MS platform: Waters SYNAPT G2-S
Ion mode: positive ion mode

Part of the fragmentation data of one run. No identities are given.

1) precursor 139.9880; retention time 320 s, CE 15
strong (>30%): 77.017 77.103 85.884 98.962 102.013 109.851 115.114 123.836
medium (5-30%): 52.948 64.990 70.970 85.005 86.920 91.005 100.959 112.924 114.021 126.091 131.993 134.049

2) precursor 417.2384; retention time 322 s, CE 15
strong (>30%): 89.059 122.059 142.918 166.084 181.175 194.960 248.834 249.839 256.798 275.268 277.316 314.859 314.944 333.264 358.769 360.851 402.246
medium (5-30%): 258.826 269.804 277.789 279.806 375.204

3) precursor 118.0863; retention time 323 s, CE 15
strong (>30%): 118.086
medium (5-30%): 59.073 115.057

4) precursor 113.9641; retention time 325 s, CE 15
strong (>30%): 52.007 65.905 70.982 84.957 106.979
medium (5-30%): 97.062 108.024

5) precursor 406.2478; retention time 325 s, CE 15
strong (>30%): 80.053 89.060 113.871 150.027 158.961 177.051 224.914 270.156 275.792 276.300 279.833 283.821 285.794 294.835 300.838 307.296 314.777 345.802 348.243 360.908 386.151 399.819

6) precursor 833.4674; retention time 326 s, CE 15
strong (>30%): 833.466
weak (<5%): 246.800 285.742 341.663 360.813 411.032 424.873 437.167 467.120 610.624 631.000 646.251 652.487 679.673 682.697 725.772 756.601 775.910 780.690 784.083 797.544 828.225

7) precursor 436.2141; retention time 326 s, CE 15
strong (>30%): 88.076 128.160 145.016 166.159 214.834 225.767 241.110 245.795 249.834 251.046 284.794 291.998 304.826 314.836 324.216 336.830 338.143 358.754 392.789 394.105 396.078 401.852

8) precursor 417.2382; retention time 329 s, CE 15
strong (>30%): 87.002 87.046 89.060 112.898 159.065 167.078 173.069 206.142 213.113 229.882 230.871 248.819 273.793 281.844 294.825 303.142 332.158 349.192 374.863 387.155 393.998 399.773

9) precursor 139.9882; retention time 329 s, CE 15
strong (>30%): 98.961 102.014 103.848 117.977

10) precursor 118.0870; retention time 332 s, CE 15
strong (>30%): 118.084 118.088

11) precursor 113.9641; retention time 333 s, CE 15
strong (>30%): 50.081 60.958 80.922 89.038 91.929 95.973 105.053

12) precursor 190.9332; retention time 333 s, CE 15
strong (>30%): 70.941 100.992 107.049 152.063 155.086 161.085
medium (5-30%): 132.906 163.823 169.924

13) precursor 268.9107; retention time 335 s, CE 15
strong (>30%): 132.905 159.094 166.930 182.936 198.932 212.945 215.167 220.884
medium (5-30%): 133.914 137.970 142.902 145.911 170.934 180.922 186.047 195.911 199.930 201.943 211.885 212.931 228.232 250.822

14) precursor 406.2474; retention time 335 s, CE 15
strong (>30%): 145.052 173.081 189.815 248.890 256.878 270.800 274.854 283.792 283.828 286.789 290.014 292.903 300.854 320.268 330.840 355.180 367.820
medium (5-30%): 257.035 277.052 302.850 332.767

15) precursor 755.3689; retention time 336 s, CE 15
strong (>30%): 84.045 86.098 130.064 131.085 139.867 167.082 345.356 484.766 489.490 503.827 531.233 547.797 626.709 654.315 678.331 681.667 684.002 713.091 731.517 749.710 751.121 753.651

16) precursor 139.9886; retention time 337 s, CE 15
strong (>30%): 63.375 98.961 100.958
medium (5-30%): 120.828

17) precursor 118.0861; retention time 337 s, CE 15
strong (>30%): 118.088

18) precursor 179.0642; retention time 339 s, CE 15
strong (>30%): 91.053 95.977 113.962 123.108 165.042 179.061
medium (5-30%): 84.946 97.967 97.972 98.959 121.068 125.970 132.042 136.015 139.985 141.958 163.169 164.036

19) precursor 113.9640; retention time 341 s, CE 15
strong (>30%): 51.027 53.081 54.937 55.950 55.959 63.952 74.003 76.944 84.052 84.876 88.969 91.922 93.007 94.054 99.020 104.905 108.040

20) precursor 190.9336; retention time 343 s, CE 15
strong (>30%): 110.975 112.966 134.910 135.041 148.972 150.971 152.903 156.042 162.126
medium (5-30%): 57.047 91.057 111.939 150.912

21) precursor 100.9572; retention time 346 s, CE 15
strong (>30%): 64.875 71.738

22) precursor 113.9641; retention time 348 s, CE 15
strong (>30%): 61.982 87.999 99.128 101.895
medium (5-30%): 56.003 67.018 67.059 68.958 78.873 78.983 79.972 80.063 83.964 86.876 97.012 98.136 110.030

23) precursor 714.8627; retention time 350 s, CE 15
strong (>30%): 231.101 231.122 254.076 366.251 380.235 381.143 422.726 471.573 479.711 494.271 540.955 564.705 614.816 625.183 625.799 634.323 635.083 669.334 673.414 706.861 708.073 709.376

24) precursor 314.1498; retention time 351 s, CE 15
strong (>30%): 117.055 156.892 157.079 160.096 163.033 164.042 164.965 168.869 171.857 178.966 189.842 190.897 210.933 211.883 213.867 214.951 217.871 250.838 260.853 272.908 275.158 281.008

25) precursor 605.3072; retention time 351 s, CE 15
strong (>30%): 605.301 605.314
medium (5-30%): 129.074 136.022 163.033 163.038 191.059 191.064 203.110 249.095 300.059 344.148 384.077 390.801 405.176 428.218 442.670 466.687 507.239 507.470 510.407 597.811

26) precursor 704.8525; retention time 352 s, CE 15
strong (>30%): 126.055 175.085 184.074 219.127 349.155 375.195 394.184 404.777 498.765 527.198 608.809 621.679 650.735 676.668
medium (5-30%): 185.076 204.142 331.146 513.653 531.658 581.798 619.992 664.247

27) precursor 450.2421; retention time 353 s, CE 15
strong (>30%): 450.242
weak (<5%): 450.275

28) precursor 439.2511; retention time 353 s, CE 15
strong (>30%): 89.058 89.062 102.066 197.102 202.108 206.158 240.968 245.144 262.104 268.089 280.850 287.991 310.842 320.787 331.167 356.776 362.862 393.204 405.676 437.234
medium (5-30%): 391.193 415.858

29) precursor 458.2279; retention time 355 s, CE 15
strong (>30%): 69.058 86.097 98.091 145.050 165.048 166.159 184.174 202.109 202.894 215.128 228.124 233.072 242.894 243.146 252.760 258.172 292.944 311.672 312.320 321.721 330.827 352.032

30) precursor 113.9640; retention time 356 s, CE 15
strong (>30%): 50.065 56.056 58.067 68.924 95.063 96.960 98.927 102.976 109.974 110.933

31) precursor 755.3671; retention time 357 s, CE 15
strong (>30%): 125.036 134.046 178.056 297.248 317.393 387.662 444.442 448.231 453.006 561.949 598.309 607.274 613.331 651.884 672.435 696.352 696.511 716.302 720.403 732.607 740.097 750.874

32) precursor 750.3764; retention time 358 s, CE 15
strong (>30%): 86.095 129.065 213.087 254.023 272.832 275.826 368.206 469.404 491.901 499.510 510.947 511.739 554.741 558.586 570.181 645.716 663.344 671.012 690.000 713.638 744.457 746.098

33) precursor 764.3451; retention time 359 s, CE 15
strong (>30%): 150.964 188.896 197.105 214.127 225.119 230.063 335.120 377.201 412.771 436.823 442.988 508.796 543.692 546.748 562.295 589.288 591.655 648.652 658.375 675.255 708.333 718.274

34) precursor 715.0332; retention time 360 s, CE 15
strong (>30%): 245.092 360.706 403.180 453.769 498.582 637.296 677.644
medium (5-30%): 88.038 145.063 279.106 325.724 386.730 427.219 470.757 474.726 533.212 575.501 578.734 639.235 688.356 695.865 707.858

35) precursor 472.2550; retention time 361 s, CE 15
strong (>30%): 472.255
weak (<5%): 63.916 265.822 287.148 360.279 398.856

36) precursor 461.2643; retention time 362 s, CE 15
strong (>30%): 89.060 90.058 153.853 199.093 217.104 287.148 332.181 347.167 375.200 383.372 385.768 421.277 437.995
medium (5-30%): 90.063 133.088 156.043 166.153 273.294 288.153 350.323 391.199 437.237

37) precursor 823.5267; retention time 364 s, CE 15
strong (>30%): 86.095 104.055 120.081 136.080 207.982 234.122 550.236 577.614 619.165 619.638 621.225 639.325 654.324 670.827 679.586 703.383 712.535 733.955 735.308 776.803 817.198 819.770

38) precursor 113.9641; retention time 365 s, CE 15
strong (>30%): 50.057 63.884 72.966 74.974 76.919 79.949 81.033 82.003 82.119
medium (5-30%): 62.939 64.053 65.099 85.932 88.920 90.053 98.967 107.985 110.959

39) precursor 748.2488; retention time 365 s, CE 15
strong (>30%): 75.957 86.097 110.072 120.080 312.200 407.177 524.303 611.623 629.604 654.605 659.664 687.846 704.373 722.874 725.002 728.747 745.978
medium (5-30%): 192.075 331.395 360.726 523.273 607.404

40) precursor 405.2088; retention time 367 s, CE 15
strong (>30%): 405.209
medium (5-30%): 84.078 124.125 131.089 144.931 159.067 163.036 173.081 189.049 233.839 243.943 250.155 278.127 295.197 306.852 308.138 320.255 324.231 328.159 329.809 365.259
weak (<5%): 284.851

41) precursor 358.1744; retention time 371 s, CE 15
strong (>30%): 119.896 140.940 163.032 199.111 210.927 254.888 260.982 287.801 302.875 315.134 347.174
medium (5-30%): 132.904 133.928 136.024 186.892 258.941 272.892 281.807 286.042 288.197 302.889 328.000

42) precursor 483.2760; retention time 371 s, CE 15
strong (>30%): 89.058 106.065 130.025 133.080 153.003 158.964 177.990 202.107 203.069 243.124 249.091 285.183 303.937 308.862 326.802 367.258 378.904 394.262 403.798 439.125 444.203 449.228

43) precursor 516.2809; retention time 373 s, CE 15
strong (>30%): 516.281
weak (<5%): 52.971 71.010 71.024 83.072 84.066 90.038 91.027 91.891 120.850 132.831 169.791 267.065 310.908 326.075 331.795 344.083 346.936 374.811 414.731 427.743 459.389

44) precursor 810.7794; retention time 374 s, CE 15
strong (>30%): 84.081 110.071 120.080 129.104 136.076 745.270 773.131 776.628 779.264 781.760 782.284 782.859 785.097 792.835 794.276 794.890 797.944 800.740 804.511 805.955 809.042 809.232

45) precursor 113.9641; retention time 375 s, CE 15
strong (>30%): 50.956

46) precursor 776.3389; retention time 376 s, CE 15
strong (>30%): 84.044 84.081 86.096 120.081 136.076 240.132 589.301 667.147 688.833 696.032 701.810 703.109 724.619 740.157 751.953 753.242 757.999 758.656 758.777 769.872 773.063 773.725

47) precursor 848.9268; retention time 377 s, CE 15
strong (>30%): 69.028 72.914 84.080 86.097 109.028 110.072 120.081 129.103 136.076 725.443 755.304 758.666 784.885 791.084 803.232 806.342 811.149 819.044 832.923 840.681 846.347 848.915

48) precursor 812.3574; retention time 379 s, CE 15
strong (>30%): 84.081 110.071 120.081 129.102 136.077 184.075 337.147 656.113 707.002 715.786 716.209 724.993 739.058 764.640 769.379 773.799 779.327 780.469 792.130 803.548 806.251 807.631

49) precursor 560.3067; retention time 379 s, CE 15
strong (>30%): 560.306
medium (5-30%): 89.059 202.112
weak (<5%): 125.051 131.069 133.089 145.018 165.046 184.076 191.065 265.060 279.810 303.119 364.839 380.926 386.756 395.054 438.059 446.773 499.266 546.109 551.064

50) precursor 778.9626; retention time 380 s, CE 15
strong (>30%): 86.096 103.055 110.070 119.050 129.102 131.082 136.078 169.138 234.121 237.123 291.098 344.165 389.335 466.239 549.921 624.292 708.251 724.878 725.438 749.869 763.395 771.302

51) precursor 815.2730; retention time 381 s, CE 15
strong (>30%): 86.097 110.072 120.079 136.078 184.073 251.151 303.173 450.791 473.699 491.203 492.241 547.263 583.285 675.317 678.165 715.797 725.705 745.344 778.415 778.808 790.721 805.550

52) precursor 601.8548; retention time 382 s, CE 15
strong (>30%): 53.070 53.917 54.016 54.055 64.993 65.946 69.944 70.057 74.058 85.021 89.939 90.914 115.047 120.157 130.139 165.138 188.075 193.956 202.773 233.834 235.154 300.283

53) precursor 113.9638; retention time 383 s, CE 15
strong (>30%): 50.252 58.654 63.594 89.729 101.781
medium (5-30%): 93.926 95.071

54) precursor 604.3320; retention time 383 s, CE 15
strong (>30%): 137.822 604.336
medium (5-30%): 89.061 174.865 242.179 444.304 551.992
weak (<5%): 103.085 137.869 382.196 389.976 452.922 459.337 493.260 508.554 511.765 517.763 532.209 573.013 577.798 580.731 590.940

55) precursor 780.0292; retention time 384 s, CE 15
strong (>30%): 202.087
medium (5-30%): 169.062 184.072 222.138 233.093 238.134 360.201 453.091 512.663 534.657 599.509 604.604 611.336 622.913 662.934 675.832 689.044 720.677 736.566 757.242 762.729 775.761

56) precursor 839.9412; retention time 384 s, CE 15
strong (>30%): 389.118 716.596 729.188 791.113
medium (5-30%): 80.022 143.082 209.826 345.123 374.198 469.200 542.260 587.287 618.860 638.343 712.301 714.337 716.488 716.972 809.425 824.884 834.397 834.586

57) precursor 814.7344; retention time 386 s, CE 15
strong (>30%): 50.014 72.911 74.886 74.932 88.870 106.110 144.967 150.159 178.806 244.873 268.703 272.953 282.334 297.022 355.422 731.265 809.314
medium (5-30%): 156.118 182.013 184.073 786.746 805.780

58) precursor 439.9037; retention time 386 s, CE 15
strong (>30%): 265.857 268.937 295.720 439.905
medium (5-30%): 90.976 99.040 116.965 119.051 133.077 138.079 206.041 248.812 285.185 291.788 301.834 312.719 343.255 367.215 400.265 421.223 434.209 438.199

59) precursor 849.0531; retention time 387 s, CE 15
strong (>30%): 110.074 136.074 187.065 587.793 640.369 686.700 711.956 729.139 751.515 755.163 773.320 780.746 782.401 792.069 795.403 799.824 808.692 812.712 827.665 829.160 833.870 845.175

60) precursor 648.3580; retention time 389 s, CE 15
strong (>30%): 60.046 69.070 184.074 190.120 208.999 221.102 239.091 424.715 450.220 468.810 520.103 548.762 597.298 600.235 625.236 633.181 648.359
medium (5-30%): 89.072 375.192 446.728 566.311 573.576

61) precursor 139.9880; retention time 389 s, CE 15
strong (>30%): 98.963 99.960 100.959 122.070

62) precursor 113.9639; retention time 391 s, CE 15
strong (>30%): 63.976 74.038
medium (5-30%): 51.027 54.038 57.027 59.001 59.887 61.067 61.919 66.942 67.956 69.021 71.098 71.994 73.935 74.033 74.954 77.015 85.963 88.984 100.963 103.956

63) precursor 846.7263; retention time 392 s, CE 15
strong (>30%): 256.890 693.503 748.241 811.440
medium (5-30%): 433.187 637.912 641.315 661.652 663.674 693.377 709.677 715.380 721.381 737.350 756.211 762.185 777.042 791.029 831.190 835.477 842.874 843.748
